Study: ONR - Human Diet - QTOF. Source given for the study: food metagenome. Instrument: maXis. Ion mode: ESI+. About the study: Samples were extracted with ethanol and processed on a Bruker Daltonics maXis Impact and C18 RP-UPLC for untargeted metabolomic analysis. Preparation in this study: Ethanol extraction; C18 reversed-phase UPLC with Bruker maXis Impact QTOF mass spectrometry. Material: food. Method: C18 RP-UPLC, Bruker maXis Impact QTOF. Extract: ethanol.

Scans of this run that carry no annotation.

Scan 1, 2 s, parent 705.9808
# 30-100%
644.0100 705.9786
# 5-30%
602.0172 645.0139 685.9858
# 0-5%
84.9594 603.0253

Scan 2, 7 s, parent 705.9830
# 30-100%
644.0106
# 5-30%
705.9769 602.0272 622.0234 645.0156 685.9777
# 0-5%
582.0229

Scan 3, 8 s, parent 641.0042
# 30-100%
602.0195
# 5-30%
603.0225

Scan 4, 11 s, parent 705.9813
# 30-100%
644.0117 705.9796
# 5-30%
602.0250 645.0106 622.0225 685.9671 603.0232
# 0-5%
84.9592

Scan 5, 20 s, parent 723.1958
# 30-100%
381.0798 362.0971 281.0707
# 5-30%
622.0296 104.0719 382.0836 272.0667 365.1032 383.0782 528.1602
# 0-5%
623.0308 87.0440 363.1003 527.1533 366.1082 263.0614 378.0710 573.1053 411.0469 377.0682 321.0511 191.0391

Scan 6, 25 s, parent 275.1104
# 30-100%
275.1100
# 5-30%
85.0289 230.1387 98.9741 158.9967 127.0384 110.9743 140.9865 205.0022 144.9823 137.0268 126.9710 101.0102 186.9896 142.9986 212.1284
# 0-5%
162.9907 182.0284 124.9918 140.0334 230.9819 177.0084 247.0117 170.0831 128.0226 147.0065 170.0335 219.0141

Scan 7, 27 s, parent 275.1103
# 30-100%
275.1093
# 5-30%
158.9969 127.0396 128.0245 119.0183 230.1358 140.9859 98.9769 143.0175 144.9793 161.0121 133.0165 130.0523 128.0417 128.9860 186.9898 170.9993 124.9902 144.0661 212.1266
# 0-5%
110.0598 219.0091 120.0100 162.9909 99.0477 110.9773 128.1065

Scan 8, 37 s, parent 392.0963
# 30-100%
230.0429 392.0957
# 5-30%
203.0520 231.0462 210.0525 215.0155
# 0-5%
154.9733 120.0802 174.0175 98.9792 213.0412 308.9712

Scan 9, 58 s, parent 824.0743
# 30-100%
203.0526 644.0130
# 5-30%
313.0877 204.0546 645.0129
# 0-5%
622.0308 314.0937 185.0413

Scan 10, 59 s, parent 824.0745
# 30-100%
203.0521 644.0104
# 5-30%
313.0916
# 0-5%
645.0185 205.0578 314.0953 204.0519

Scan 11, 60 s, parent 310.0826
# 30-100%
151.0354 185.0431 285.0925 167.0010 185.0122
# 5-30%
131.0023 150.0292 136.0749 185.0708 219.0146

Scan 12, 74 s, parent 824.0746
# 30-100%
622.0297 203.0534 188.0708
# 5-30%
644.0119 623.0336 205.0959 645.0186 189.0742
# 0-5%
646.0165 204.0590 146.0580 621.9536

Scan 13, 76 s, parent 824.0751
# 30-100%
622.0291 203.0529 188.0709
# 5-30%
644.0082 205.0949 623.0323
# 0-5%
645.0166 204.0546 249.0611

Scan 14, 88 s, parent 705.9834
# 30-100%
644.0094
# 5-30%
705.9805 602.0236 685.9863 645.0036

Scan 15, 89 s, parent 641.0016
# 30-100%
602.0258 622.0226

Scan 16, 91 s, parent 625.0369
# 30-100%
622.0287
# 5-30%
623.0314 540.0062
# 0-5%
477.9887 558.0168 475.9937 393.9720 455.9868

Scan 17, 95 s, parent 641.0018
# 30-100%
602.0203
# 5-30%
603.0200 457.9886

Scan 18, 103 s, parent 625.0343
# 30-100%
622.0291
# 5-30%
623.0316 540.0056
# 0-5%
477.9895 558.0162 393.9709 475.9938 455.9885

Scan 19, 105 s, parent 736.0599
# 30-100%
644.0106
# 5-30%
622.0297 645.0097 131.0012 377.0170 115.0369 623.0338 149.0113

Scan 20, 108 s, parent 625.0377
# 30-100%
622.0286
# 5-30%
623.0319 540.0060
# 0-5%
477.9898 558.0159 393.9709 475.9941 455.9893

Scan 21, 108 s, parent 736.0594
# 30-100%
644.0122
# 5-30%
645.0105 622.0265 115.0370
# 0-5%
163.0428 130.9993 377.0120

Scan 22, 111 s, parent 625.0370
# 30-100%
622.0289
# 5-30%
623.0317 540.0067
# 0-5%
477.9897 558.0169 393.9719 475.9940

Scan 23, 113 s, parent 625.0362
# 30-100%
622.0288
# 5-30%
623.0317 540.0060
# 0-5%
477.9898 558.0175 393.9708 475.9934 455.9894

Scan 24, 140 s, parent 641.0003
# 30-100%
602.0216
# 5-30%
297.4904

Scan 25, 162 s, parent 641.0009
# 30-100%
602.0253 603.0217 622.0270
# 5-30%
582.0173

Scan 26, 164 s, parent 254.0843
# 30-100%
133.0647 105.0711
# 5-30%
134.0676
# 0-5%
106.0732 103.0543 79.0554

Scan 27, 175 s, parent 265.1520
# 30-100%
145.0288 177.0548
# 5-30%
117.0339 178.0556 149.0604 146.0331 136.9325 147.0351
# 0-5%
98.9753 118.0359

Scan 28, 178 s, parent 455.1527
# 30-100%
455.1534
# 5-30%
271.0583
# 0-5%
323.1028

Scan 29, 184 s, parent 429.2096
# 30-100%
429.2091
# 5-30%
271.0616 131.0507 203.0526
# 0-5%
279.0375 249.1455 201.0077

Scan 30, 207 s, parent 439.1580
# 30-100%
439.1570
# 5-30%
139.0401 273.0665 272.0624 271.0594 274.0711 293.1002 149.0603

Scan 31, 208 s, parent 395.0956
# 30-100%
393.2088 395.0949
# 5-30%
147.0448 219.0625 131.0021

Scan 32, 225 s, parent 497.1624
# 30-100%
497.1627
# 5-30%
495.2368 123.0443 139.0410
# 0-5%
365.1223 234.9912 495.1407 347.0919 233.0631

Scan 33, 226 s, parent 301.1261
# 30-100%
257.0089 275.0186 285.0029 185.0411 229.0131 247.0247
# 5-30%
201.0192 259.0249 231.0284 241.0129 301.1271 137.0592 286.0089 147.0451 219.0307 173.0228 145.0274 230.0173 203.0310 213.0235 183.0085
# 0-5%
163.0403 160.9896 258.0142 217.0847 191.0368 131.0878 276.0242

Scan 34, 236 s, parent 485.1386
# 30-100%
367.0698 306.0580 335.0918 305.0540 237.0286 223.0293 325.0304 304.0509 241.0397 133.0649 219.0144 303.0514 201.0054 205.0190 85.0291 324.0284 127.0381 349.0571 355.1690
# 5-30%
265.0399 185.0430 131.0481 187.0060 377.0156 98.9765 103.0534 188.0084 159.0005

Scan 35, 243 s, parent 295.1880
# 30-100%
295.1888 131.0494
# 5-30%
103.0536 132.0539
# 0-5%
84.9616

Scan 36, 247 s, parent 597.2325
# 30-100%
597.2301
# 5-30%
175.0358 301.0720 287.0584 361.0244 399.1450 379.0366 380.0398 595.2147 418.0536 385.1302 400.1489
# 0-5%
440.9862

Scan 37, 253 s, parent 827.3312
# 30-100%
827.3296
# 5-30%
644.0226
# 0-5%
399.1246

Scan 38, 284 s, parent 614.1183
# 30-100%
331.0784 147.0442 309.0369 308.0285
# 5-30%
287.0561 379.0349 361.0237 332.0822 325.0028 148.0479 343.0142 119.0501 288.0606
# 0-5%
362.0255 489.0513 460.0728 317.0483 239.0191 310.0426 507.0608 487.0568 263.0207 525.0769 326.0474 165.0559 291.0887 309.0938 589.1340

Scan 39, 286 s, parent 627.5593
# 30-100%
624.0336
# 5-30%
625.0351 622.0255 542.0073 177.0531 477.9942 560.0383
# 0-5%
623.0308 626.0223 178.0537 287.0576 394.9797

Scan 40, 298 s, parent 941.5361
# 30-100%
292.1305 421.1713 941.5355 136.0760 181.0970
# 5-30%
169.1326 231.1722 441.3037 197.1273 617.2997 211.1433 730.3790 293.1328 616.3677 310.2127 258.1079 264.1342 731.4561 826.9550 795.9734 324.2309 769.4051 882.9963 275.1006 422.1830 615.8664 183.1495 825.9523

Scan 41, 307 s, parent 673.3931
# 30-100%
673.3920
# 5-30%
511.3372 512.3397
# 0-5%
185.0399

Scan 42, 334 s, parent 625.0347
# 30-100%
622.0288
# 5-30%
623.0319 540.0065
# 0-5%
477.9891 558.0176 393.9707 475.9961 455.9878

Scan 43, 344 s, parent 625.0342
# 30-100%
622.0286
# 5-30%
623.0319 540.0063
# 0-5%
477.9889 558.0171 393.9700 475.9944 455.9875

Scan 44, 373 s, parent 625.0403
# 30-100%
622.0284
# 5-30%
623.0313 540.0059
# 0-5%
477.9895 558.0165 475.9943 393.9701 455.9885

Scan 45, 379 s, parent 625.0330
# 30-100%
622.0284
# 5-30%
623.0315 540.0057
# 0-5%
477.9892 558.0160 393.9711 475.9953 455.9885

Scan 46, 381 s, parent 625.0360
# 30-100%
622.0287
# 5-30%
623.0317 540.0066
# 0-5%
477.9896 558.0167 475.9931 393.9707 455.9880

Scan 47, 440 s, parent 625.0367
# 30-100%
622.0288
# 5-30%
623.0318 540.0059
# 0-5%
477.9895 558.0149 393.9709 475.9941 455.9873

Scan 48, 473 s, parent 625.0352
# 30-100%
622.0289
# 5-30%
623.0322 540.0065
# 0-5%
477.9908 558.0172 393.9717 475.9935 455.9890

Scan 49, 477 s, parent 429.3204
# 30-100%
429.3181
# 5-30%
311.2932
# 0-5%
90.9760

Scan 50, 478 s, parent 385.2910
# 30-100%
385.2925
# 5-30%
324.3261 325.3297

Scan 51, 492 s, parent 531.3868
# 30-100%
531.3863
# 0-5%
128.9548
